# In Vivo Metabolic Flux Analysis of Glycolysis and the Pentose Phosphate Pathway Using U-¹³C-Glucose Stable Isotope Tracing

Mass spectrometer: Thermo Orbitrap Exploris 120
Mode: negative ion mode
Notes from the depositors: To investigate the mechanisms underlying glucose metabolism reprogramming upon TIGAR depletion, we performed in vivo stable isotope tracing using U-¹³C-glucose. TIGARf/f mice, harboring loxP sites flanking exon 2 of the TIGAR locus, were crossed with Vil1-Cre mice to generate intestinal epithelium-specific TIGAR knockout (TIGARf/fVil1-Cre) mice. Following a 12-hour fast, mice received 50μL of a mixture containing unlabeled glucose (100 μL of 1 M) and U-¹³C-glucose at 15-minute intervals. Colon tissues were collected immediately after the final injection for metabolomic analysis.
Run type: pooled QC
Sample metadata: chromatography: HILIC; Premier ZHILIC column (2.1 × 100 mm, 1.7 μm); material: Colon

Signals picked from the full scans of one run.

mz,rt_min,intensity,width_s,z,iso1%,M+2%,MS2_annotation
915.5982,0.32,2.3e6,1,1,61,19,
773.5868,0.32,9.9e5,1,1,54,-,
969.6088,0.32,6.2e5,1,1,65,-,
661.4385,0.33,1.7e6,2,1,43,-,
655.4209,0.33,1.4e6,2,1,43,11,
407.2952,0.33,1.1e6,2,1,34,-,
659.1652,0.33,7.4e5,2,-,-,-,
723.1773,0.33,6.6e5,2,-,-,-,
595.1532,0.33,6.3e5,2,-,-,-,
787.1902,0.33,5.4e5,2,-,-,-,
573.2074,0.34,3.9e6,2,1,45,-,
489.2772,0.34,3.7e6,2,1,30,-,
443.2469,0.34,1.6e6,2,1,30,-,
439.2848,0.34,6.1e5,2,1,36,-,
585.3282,0.34,4.2e5,3,-,-,-,
473.2821,0.34,8.0e7,2,1,30,5,
865.5012,0.34,5.0e7,3,1,52,-,
965.4263,0.34,1.9e7,2,1,66,48,
465.3040,0.34,1.3e7,2,1,30,-,
917.4263,0.34,7.8e6,2,1,60,-,
941.4264,0.34,6.4e6,2,1,61,-,
919.4394,0.34,5.9e6,2,1,48,-,
943.4394,0.34,4.7e6,2,1,57,-,
848.5334,0.34,3.8e6,2,1,62,-,
893.4259,0.34,2.1e6,2,-,-,-,
463.2884,0.34,2.1e6,2,1,23,-,
477.1944,0.34,1.8e6,2,1,34,11,
895.4402,0.34,1.4e6,2,-,-,-,
963.4311,0.34,1.2e6,1,-,-,-,
723.5922,0.34,1.0e6,2,1,53,-,
421.2263,0.34,9.2e5,2,-,-,-,
455.2111,0.34,6.6e5,1,-,-,-,
453.1942,0.34,5.9e5,2,-,-,-,
534.2617,0.34,5.6e5,2,-,-,-,
437.2905,0.34,5.4e5,2,-,-,-,
447.0637,0.34,4.9e5,3,-,-,-,
461.3632,0.34,4.0e5,2,-,-,-,
841.5013,0.35,1.3e7,3,1,50,-,PG 42:10; C48H75O10P [M-H]-
843.5153,0.35,9.9e6,3,1,46,-,
706.5152,0.35,1.5e6,2,-,-,-,
659.5249,0.35,1.2e6,2,1,54,-,
481.2986,0.35,9.0e5,2,1,28,-,
661.5402,0.35,7.8e5,2,1,45,-,
479.2834,0.35,6.2e5,2,-,-,-,
682.5126,0.35,5.3e5,3,-,-,-,
475.2625,0.35,5.1e5,2,-,-,-,
684.5297,0.35,4.9e5,1,-,-,-,
709.4803,0.35,4.7e5,3,-,-,-,
847.4407,0.35,4.3e5,4,-,-,-,
531.3324,0.35,4.2e5,3,-,-,-,
683.5228,0.35,4.2e5,2,-,-,-,
413.2670,0.35,4.2e5,2,-,-,-,
627.4988,0.35,4.0e5,3,-,-,-,
459.2291,0.35,4.0e5,3,-,-,-,
817.5015,0.36,1.8e7,3,1,51,-,PG 40:8; C46H75O10P [M-H]-
819.5157,0.36,1.1e7,3,1,48,30,
793.5015,0.36,6.2e6,3,1,50,-,PG 38:6; C44H75O10P [M-H]-
795.5160,0.36,3.8e6,3,1,47,-,
656.5002,0.36,2.5e6,2,1,45,-,
702.4837,0.36,1.6e6,2,1,51,-,
815.4865,0.36,1.5e6,3,1,54,-,
680.4995,0.36,1.4e6,2,1,46,-,
678.4847,0.36,1.4e6,2,1,45,-,
839.4865,0.36,9.7e5,3,1,47,-,
658.5149,0.36,8.7e5,2,-,-,-,
704.4981,0.36,6.6e5,2,-,-,-,
695.4512,0.36,6.3e5,2,-,-,-,
850.5963,0.36,6.0e5,3,1,70,-,
458.2088,0.36,5.7e5,2,-,-,-,
457.2095,0.36,5.4e5,2,-,-,-,
769.5016,0.36,4.2e6,3,1,56,-,
791.4867,0.36,1.7e6,3,1,57,-,
823.5569,0.36,1.0e6,6,-,-,-,
888.5744,0.36,9.5e5,3,1,57,-,
767.4866,0.36,8.7e5,3,1,41,-,
654.4853,0.36,8.5e5,2,-,-,-,
849.5782,0.36,3.8e5,5,-,-,-,
864.5746,0.37,5.0e6,5,1,47,-,PC 38:6; C46H80NO8P [M+CH3COO]-
868.6041,0.37,4.5e6,6,1,51,20,
771.5163,0.37,3.0e6,3,1,79,-,
745.5018,0.37,2.5e6,3,-,-,-,
890.5893,0.37,1.2e6,5,1,48,-,
892.6051,0.37,1.0e6,5,1,72,-,
431.1895,0.37,1.0e6,3,-,-,-,
743.4858,0.37,7.9e5,2,1,54,-,
429.1750,0.37,6.8e5,3,1,45,-,
472.3464,0.37,4.8e5,3,-,-,-,
862.5591,0.37,4.7e5,6,1,73,-,
401.2814,0.37,3.9e5,3,-,-,-,
647.4402,0.37,3.7e5,3,-,-,-,
840.5747,0.38,1.6e7,6,1,48,-,
747.5170,0.38,1.1e7,3,1,67,23,PG 34:1; C40H77O10P [M-H]-
842.5882,0.38,8.5e6,6,1,42,27,
866.5876,0.38,5.8e6,5,1,50,-,
427.1578,0.38,4.2e6,3,1,28,-,
838.5592,0.38,2.6e6,7,1,58,-,C44H82NNaO10P-
773.5314,0.38,2.2e6,4,1,65,27,
403.1578,0.38,1.9e6,3,1,33,-,
824.5828,0.38,1.5e6,4,1,50,-,
405.1739,0.38,1.1e6,3,1,33,-,
